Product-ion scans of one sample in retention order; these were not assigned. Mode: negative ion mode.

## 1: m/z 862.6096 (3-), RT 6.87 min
215.9464:794 215.9729:999 435.0198:287

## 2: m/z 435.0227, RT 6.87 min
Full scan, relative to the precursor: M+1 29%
60.9247:14 327.0060:23 347.0135:24 367.0211:6 374.9927:6 394.9996:7 415.0177:24 435.0233:999

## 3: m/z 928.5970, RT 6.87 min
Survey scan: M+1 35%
78.9579:352 159.1370:213 219.0098:501 219.0361:588 279.2352:999 366.7791:230

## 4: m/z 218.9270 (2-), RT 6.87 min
127.8695:111 129.8666:259 160.8417:999 170.9870:123 174.9899:401 178.9923:173 184.8768:125 198.9819:226 198.9990:184 201.8347:300

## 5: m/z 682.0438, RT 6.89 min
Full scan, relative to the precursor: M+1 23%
143.0107:226 160.8417:64 163.1696:43 213.0147:355 239.0105:85 404.0393:46 452.0372:55 453.0338:999 650.0508:132 682.0442:438

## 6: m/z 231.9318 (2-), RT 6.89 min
99.9248:915 100.9324:335 115.9198:614 116.9277:480 127.8694:999 142.9434:313 143.9514:479 175.9413:914 186.9342:471 187.9419:519

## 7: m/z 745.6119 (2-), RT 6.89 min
60.7942:277 60.7974:220 68.7618:142 71.1159:129 108.3034:127 215.5631:999 215.5893:632 552.4789:157 608.6461:162

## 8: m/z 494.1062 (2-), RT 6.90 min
60.7946:152 96.9592:478 184.8768:163 204.8387:240 215.5609:999 220.8534:566 222.8506:981 456.1341:245 458.1307:717 494.1035:196

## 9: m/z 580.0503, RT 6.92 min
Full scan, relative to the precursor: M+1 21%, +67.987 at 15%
152.1947:7 160.8410:8 216.0258:7 219.0239:28 303.7127:7 367.0354:91 491.0485:13 559.0353:20 560.0427:16 580.0504:999

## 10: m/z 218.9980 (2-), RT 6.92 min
129.8668:189 160.8417:999 170.9867:113 174.9899:392 178.9920:144 184.8767:133 190.9928:121 198.9821:134 199.0014:171 201.8344:348

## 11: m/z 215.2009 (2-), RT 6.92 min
122.8935:37 125.8725:999 126.8804:61 157.8626:280 159.0422:31 166.9918:49 170.8704:42 182.8590:103 186.8979:24 194.9877:99

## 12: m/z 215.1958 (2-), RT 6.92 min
122.8931:39 125.8724:999 126.8801:70 128.9949:35 157.8626:264 166.9921:76 170.8706:46 182.8597:118 194.9881:130 218.1089:65

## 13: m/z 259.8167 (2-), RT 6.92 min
203.8312:21 217.8491:24 218.0801:31 218.1059:21 221.8425:999 223.8394:639 259.8169:29

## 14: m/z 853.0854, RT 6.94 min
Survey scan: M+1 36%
174.2077:237 219.1273:999 279.2332:239 473.8376:220 853.0854:705

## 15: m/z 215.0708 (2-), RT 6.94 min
125.8725:999 126.8803:70 128.9950:34 157.8625:234 159.0423:41 166.9921:72 170.8705:39 182.8591:119 194.9873:122 215.0699:34

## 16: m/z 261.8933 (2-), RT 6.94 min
160.8416:300 210.8927:95 219.8455:999 220.8532:96 223.8394:584 225.8357:104 228.9026:212 242.9184:195 246.8693:424 261.8929:555

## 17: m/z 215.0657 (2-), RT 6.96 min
125.8725:999 126.8804:87 128.9950:44 157.8626:332 159.0418:36 166.9921:84 170.8701:47 182.8597:160 194.9871:148 219.1109:36

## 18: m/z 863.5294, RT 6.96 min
60.9229:364 128.1503:372 213.0157:999 315.3274:356 340.2213:372 402.3369:354 702.3096:600 833.3569:367

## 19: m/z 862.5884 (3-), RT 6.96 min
215.8780:999

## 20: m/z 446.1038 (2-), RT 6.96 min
51.6068:22 56.1194:21 60.9237:37 60.9267:25 60.9310:21 102.0611:23 160.8412:37 162.8387:999 164.8358:45 446.1042:397

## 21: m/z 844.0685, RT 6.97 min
60.9214:999 199.9488:341 220.8756:333 255.2340:529 256.2373:416 534.8776:437 701.5990:636

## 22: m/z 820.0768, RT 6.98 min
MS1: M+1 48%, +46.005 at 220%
60.9255:447 305.9877:162 702.1563:365 820.0759:999

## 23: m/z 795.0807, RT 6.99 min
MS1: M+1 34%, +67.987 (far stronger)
60.9203:559 60.9235:607 81.0734:314 468.3753:451 471.8834:384 702.4661:459 741.8975:366 795.0743:999

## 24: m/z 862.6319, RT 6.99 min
75.0128:636 90.0374:574 94.9546:667 213.0147:999 433.0635:645 516.8979:887 686.4136:658

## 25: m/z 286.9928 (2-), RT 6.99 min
59.0240:27 60.9291:42 60.9322:28 216.9871:42 226.9920:43 236.9954:45 238.9943:26 246.9997:44 266.9834:223 286.9925:999

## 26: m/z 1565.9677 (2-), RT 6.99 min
143.1302:226 301.6542:999 327.9938:240 535.1603:240 656.8710:300 710.7045:340 710.8342:685

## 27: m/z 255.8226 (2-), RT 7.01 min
217.8503:25 219.8455:999

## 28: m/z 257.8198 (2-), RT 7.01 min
215.9895:35 219.8455:437 221.8425:999 257.8186:26

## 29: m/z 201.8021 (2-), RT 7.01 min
141.8675:56 159.8782:25 159.8930:128 164.8356:999 166.8327:315 201.8019:865 219.8452:62

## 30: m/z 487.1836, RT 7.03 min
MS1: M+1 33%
73.0398:739 85.0396:50 173.0584:102 215.7926:311 236.0801:26 259.1070:999 301.1170:33 487.1842:603

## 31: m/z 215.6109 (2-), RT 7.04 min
122.8936:24 125.8725:999 126.8804:70 128.9953:20 157.8626:278 166.9923:31 170.8702:39 182.8604:20 194.9875:48 219.1165:33

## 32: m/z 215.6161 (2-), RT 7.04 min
122.8933:28 125.8725:999 126.8803:86 157.8626:272 166.9918:30 170.8710:44 182.8589:25 194.9868:45 219.1035:35

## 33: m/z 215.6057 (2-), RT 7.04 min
122.8937:28 125.8725:999 126.8804:77 157.8625:269 166.9929:35 170.8708:43 182.8598:27 194.9881:56 219.1073:30

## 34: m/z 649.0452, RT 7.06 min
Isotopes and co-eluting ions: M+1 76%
60.9222:16 213.0143:26 301.7044:27 347.0094:24 367.0139:18 387.0244:22 435.0228:215 580.0509:19 629.0389:43 649.0460:999

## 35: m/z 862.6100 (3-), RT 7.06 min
215.8725:145 215.8976:999

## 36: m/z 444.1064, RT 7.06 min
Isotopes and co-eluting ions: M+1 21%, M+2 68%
125.8725:22 160.8416:999 162.8387:130 215.9531:104 215.9799:89 409.1352:27 444.1075:420

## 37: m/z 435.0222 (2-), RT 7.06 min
60.9231:8 60.9260:11 306.9982:9 327.0055:24 328.9864:10 347.0116:25 374.9881:8 395.0067:13 415.0115:20 435.0234:999

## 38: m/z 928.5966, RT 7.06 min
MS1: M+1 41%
125.1029:220 279.2336:999 652.1622:231 702.1823:303

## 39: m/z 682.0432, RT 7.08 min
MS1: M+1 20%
143.0110:262 160.8414:58 202.8657:44 213.0142:439 239.0108:67 452.9666:67 453.0341:999 462.2276:47 650.0551:103 682.0446:502

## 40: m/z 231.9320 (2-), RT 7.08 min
99.9249:799 100.9327:356 115.9199:577 116.9277:411 127.8694:917 129.9358:321 143.9517:394 175.9413:999 186.9344:500 187.9419:559

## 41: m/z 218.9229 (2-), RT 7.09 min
129.8665:167 160.8417:999 170.9873:147 174.9898:544 178.9924:146 198.9824:219 198.9989:223 201.8346:348 202.8868:127 216.4296:432

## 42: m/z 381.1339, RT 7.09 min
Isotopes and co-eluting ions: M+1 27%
61.9840:21 96.9593:95 126.8806:48 154.0530:95 208.0758:144 240.0654:111 320.9977:64 340.9814:121 360.9994:93 381.1349:999

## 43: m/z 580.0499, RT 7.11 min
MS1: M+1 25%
218.1056:48 223.8308:7 367.0350:82 491.0466:15 559.0375:17 560.0425:17 580.0501:999

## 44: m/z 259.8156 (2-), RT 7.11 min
219.1110:26 221.8425:999 223.8395:643 238.9938:22 259.8164:32

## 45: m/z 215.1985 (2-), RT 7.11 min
122.8934:36 125.8724:999 126.8801:67 157.8626:274 159.0425:28 166.9924:69 170.8705:35 182.8598:115 194.9873:102 219.1221:51

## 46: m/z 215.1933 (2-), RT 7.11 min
122.8934:40 125.8724:999 126.8802:89 128.9951:30 157.8626:245 159.0423:39 166.9918:84 170.8704:37 182.8601:117 194.9876:164

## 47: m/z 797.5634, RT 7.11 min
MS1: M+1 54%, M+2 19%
60.9220:124 283.2649:999 301.7073:185 350.0006:55 375.3362:60 702.1818:110 797.5606:505

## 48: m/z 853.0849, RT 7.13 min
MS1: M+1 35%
60.9262:557 115.8500:250 159.9824:230 277.2195:519 279.2328:438 332.1400:262 658.5411:266 702.7620:434 853.0827:999

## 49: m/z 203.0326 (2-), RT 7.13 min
116.9948:23 123.8771:48 159.0422:999 160.0452:30 160.8922:209 161.8933:55 166.8327:102 182.9869:40 203.0322:353 221.8428:37

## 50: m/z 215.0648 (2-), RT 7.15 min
125.8724:999 126.8806:71 128.9952:47 157.8626:320 159.0428:50 166.9924:111 182.8589:208 194.9876:201 195.0074:45 219.1152:44

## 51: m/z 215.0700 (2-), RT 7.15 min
116.9945:38 125.8724:999 126.8799:65 128.9947:44 157.8626:257 166.9925:103 182.8595:158 194.9871:163 195.0068:44 215.0698:40

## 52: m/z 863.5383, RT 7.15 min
60.9259:856 167.0043:368 196.8387:411 213.0146:989 258.1792:412 301.7078:999 357.9171:397 410.0545:416 435.0242:559 701.8857:852

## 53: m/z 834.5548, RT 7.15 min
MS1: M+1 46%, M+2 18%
60.9238:342 60.9267:249 78.9581:223 255.2343:728 347.2592:999 365.2695:233 657.9222:194 701.9218:363 790.5279:274 800.5505:235

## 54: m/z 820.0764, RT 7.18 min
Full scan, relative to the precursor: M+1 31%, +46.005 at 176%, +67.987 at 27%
60.9268:310 94.9154:159 497.9930:171 701.8113:201 741.8313:178 820.0746:999

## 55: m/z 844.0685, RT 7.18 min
219.0262:999 245.9579:272 275.2028:553 301.2171:878 302.2803:266 304.2458:297

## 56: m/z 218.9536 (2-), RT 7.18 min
129.8667:206 160.8416:999 174.9897:552 178.9922:202 198.9813:246 198.9996:278 201.8343:255 202.8871:150 215.7389:400 215.7652:145

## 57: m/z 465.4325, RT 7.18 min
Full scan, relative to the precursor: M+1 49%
60.9235:13 96.9590:30 125.8715:15 146.9373:19 168.8898:21 215.7670:28 301.7054:23 404.9854:13 465.4316:999

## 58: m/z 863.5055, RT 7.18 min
60.9205:823 80.0383:333 173.1984:369 213.0145:682 301.7068:999 367.0224:396 368.2397:395 701.8029:685

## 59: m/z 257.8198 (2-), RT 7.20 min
219.8455:474 221.8425:999 257.8194:27

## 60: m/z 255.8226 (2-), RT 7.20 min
219.8455:999

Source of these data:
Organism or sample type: Danio rerio
Acquired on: Thermo Q Exactive HF-X Orbitrap
This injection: genotype: wild type; time: 4 weeks; material: muscle; method: reversed phase C18, positive/negative switching, lipidomics; chromatography: Reversed phase; ACQUITY UPLC BEH C18 (100 x 2.1mm,1.7um)
Title: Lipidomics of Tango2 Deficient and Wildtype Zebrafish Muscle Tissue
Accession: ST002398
